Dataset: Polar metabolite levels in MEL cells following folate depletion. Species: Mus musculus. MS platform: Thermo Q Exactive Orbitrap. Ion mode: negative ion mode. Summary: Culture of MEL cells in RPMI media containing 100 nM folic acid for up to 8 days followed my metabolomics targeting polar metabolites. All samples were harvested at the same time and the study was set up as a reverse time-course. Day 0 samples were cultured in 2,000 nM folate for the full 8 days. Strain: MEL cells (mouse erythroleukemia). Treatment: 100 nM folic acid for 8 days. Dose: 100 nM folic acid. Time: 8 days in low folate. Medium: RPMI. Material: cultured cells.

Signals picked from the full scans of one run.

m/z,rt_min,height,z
317.033,8.47,1.5e5,-
269.015,8.47,1.2e5,-
162.023,8.47,1.1e5,-
285.537,8.47,9.7e4,-
134.988,8.47,9.0e4,-
91.022,8.47,7.7e4,-
135.082,8.47,7.5e4,-
100.988,8.47,5.9e4,-
309.047,8.51,4.1e5,-
192.989,8.51,3.0e5,-
350.055,8.51,2.3e5,-
352.070,8.51,2.1e5,-
326.074,8.51,1.4e5,-
166.976,8.51,1.3e5,-
349.040,8.51,9.9e4,-
351.074,8.51,5.8e4,-
195.811,8.55,5.4e5,-
199.002,8.55,4.2e5,-
134.895,8.55,4.1e5,-
75.009,8.55,2.5e5,-
74.962,8.55,2.0e5,-
136.892,8.55,1.6e5,-
161.027,8.55,9.4e4,-
254.051,8.55,9.0e4,-
517.210,8.55,3.8e4,-
239.004,8.59,3.3e5,-
337.042,8.59,1.4e5,-
108.938,8.59,1.1e5,-
238.008,8.59,9.8e4,-
204.015,8.59,8.7e4,-
71.014,8.63,5.2e5,-
247.005,8.63,4.0e5,-
168.837,8.63,3.6e5,-
198.955,8.63,3.5e5,-
108.902,8.63,3.1e5,-
226.982,8.63,3.0e5,-
320.093,8.63,2.9e5,-
288.032,8.63,2.3e5,-
348.088,8.63,2.2e5,-
152.884,8.63,1.8e5,-
408.061,8.63,1.8e5,-
210.991,8.63,1.4e5,-
127.015,8.63,1.4e5,-
228.878,8.63,9.3e4,-
96.922,8.67,3.1e5,-
263.089,8.67,3.1e5,-
313.005,8.67,2.9e5,-
188.021,8.67,2.8e5,-
252.942,8.67,2.8e5,-
128.892,8.67,2.5e5,-
372.972,8.67,2.5e5,-
248.055,8.67,2.0e5,-
293.998,8.67,1.9e5,-
150.887,8.67,1.8e5,-
145.062,8.67,1.6e5,-
217.017,8.67,1.5e5,-
230.004,8.67,1.3e5,-
312.909,8.67,1.3e5,-
145.008,8.70,4.0e5,-
146.867,8.70,3.8e5,-
130.958,8.70,3.7e5,-
130.890,8.70,3.5e5,-
136.863,8.70,2.7e5,-
162.041,8.70,1.5e5,-
132.887,8.70,1.5e5,-
361.008,8.70,1.4e5,-
170.834,8.74,5.4e5,-
210.932,8.74,5.1e5,-
216.994,8.74,5.0e5,-
112.986,8.74,4.9e5,-
182.988,8.74,4.7e5,-
196.986,8.74,4.0e5,-
283.031,8.74,3.9e5,-
246.058,8.74,3.8e5,-
286.913,8.74,3.5e5,-
97.973,8.74,3.5e5,-
168.013,8.74,3.0e5,-
274.178,8.74,2.8e5,-
172.831,8.74,2.5e5,-
110.899,8.74,2.4e5,-
130.999,8.74,1.9e5,-
127.004,8.74,1.7e5,-
152.989,8.74,1.5e5,-
244.005,8.74,1.5e5,-
144.067,8.74,1.4e5,-
242.008,8.78,4.0e5,-
145.020,8.78,3.6e5,-
212.003,8.78,3.0e5,-
127.999,8.78,3.0e5,-
207.015,8.78,2.6e5,-
98.974,8.78,2.6e5,-
210.034,8.78,2.5e5,-
162.843,8.78,2.1e5,-
164.012,8.78,2.0e5,-
183.007,8.78,1.8e5,-
132.955,8.78,1.8e5,-
318.011,8.78,1.4e5,-
146.046,8.78,1.2e5,-
70.946,8.82,4.2e5,-
103.999,8.82,3.5e5,-
226.883,8.82,3.4e5,-
154.028,8.82,3.2e5,-
124.988,8.82,3.1e5,-
134.046,8.82,3.1e5,-
175.014,8.82,2.9e5,-
253.057,8.82,2.5e5,-
366.110,8.82,2.5e5,-
120.013,8.82,2.2e5,-
126.904,8.82,2.0e5,-
74.940,8.82,2.0e5,-
225.995,8.82,1.9e5,-
118.015,8.82,1.9e5,-
112.999,8.82,1.3e5,-
152.996,8.85,3.8e5,-
223.997,8.85,3.6e5,-
75.009,8.85,3.3e5,-
160.842,8.85,3.0e5,-
208.002,8.85,2.4e5,-
347.076,8.85,2.3e5,-
172.026,8.85,2.2e5,-
142.051,8.85,2.2e5,-
74.025,8.85,2.0e5,-
162.071,8.85,1.8e5,-
122.025,8.85,1.6e5,-
138.020,8.85,1.5e5,-
329.154,8.85,1.5e5,-
187.098,8.85,8.1e4,-
352.029,8.89,3.9e5,-
162.840,8.89,3.1e5,-
323.080,8.89,3.1e5,-
227.012,8.89,2.9e5,-
129.056,8.89,2.8e5,-
227.088,8.89,2.3e5,-
82.954,8.89,2.0e5,-
158.083,8.89,2.0e5,-
154.015,8.89,1.4e5,-
249.110,8.89,1.2e5,-
78.958,8.89,9.9e4,-
664.121,8.93,4.8e5,1
254.698,8.93,4.8e5,-
199.805,8.93,4.4e5,-
116.036,8.93,3.0e5,-
274.982,8.93,2.5e5,-
607.135,8.93,2.1e5,-
331.073,8.93,1.6e5,-
318.071,8.93,1.5e5,-
74.962,8.93,1.5e5,-
448.124,8.97,5.3e5,-
766.115,8.97,3.7e5,1
78.959,8.97,3.1e5,-
181.028,8.97,2.9e5,-
125.001,8.97,2.7e5,-
241.073,8.97,2.6e5,-
513.200,8.97,2.5e5,1
228.966,8.97,2.5e5,-
230.020,8.97,2.2e5,-
331.556,8.97,2.0e5,-
302.102,8.97,1.9e5,-
466.135,8.97,1.8e5,-
213.017,8.97,1.8e5,-
283.265,8.97,1.7e5,-
219.005,8.97,1.7e5,-
484.100,8.97,1.5e5,-
575.201,8.97,1.4e5,-
80.965,8.97,7.8e4,-
430.114,9.00,4.9e5,-
387.155,9.00,3.9e5,-
386.124,9.00,2.5e5,-
447.140,9.00,2.2e5,-
346.128,9.00,1.9e5,-
468.106,9.00,1.8e5,-
283.031,9.00,1.8e5,-
170.044,9.00,1.3e5,-
340.079,9.00,1.3e5,-
88.988,9.00,1.1e5,-
167.012,9.00,9.9e4,-
171.140,9.00,9.7e4,-
299.102,9.00,9.6e4,-
207.005,9.00,9.2e4,-
511.103,9.00,8.2e4,-
156.067,9.00,7.9e4,-
171.103,9.00,7.4e4,-
169.099,9.00,6.2e4,-
112.004,9.00,6.0e4,-
506.083,9.00,3.4e4,-
166.055,9.04,4.2e5,-
378.086,9.04,2.3e5,-
357.069,9.04,2.1e5,-
100.004,9.04,1.9e5,-
352.094,9.04,1.6e5,-
188.010,9.04,1.3e5,-
211.084,9.04,1.2e5,-
131.048,9.04,9.3e4,-
297.154,9.04,8.0e4,-
95.014,9.04,7.8e4,-
310.115,9.08,5.0e5,1
254.016,9.08,3.9e5,-
396.097,9.08,3.3e5,-
92.048,9.08,3.2e5,-
166.044,9.08,2.9e5,-
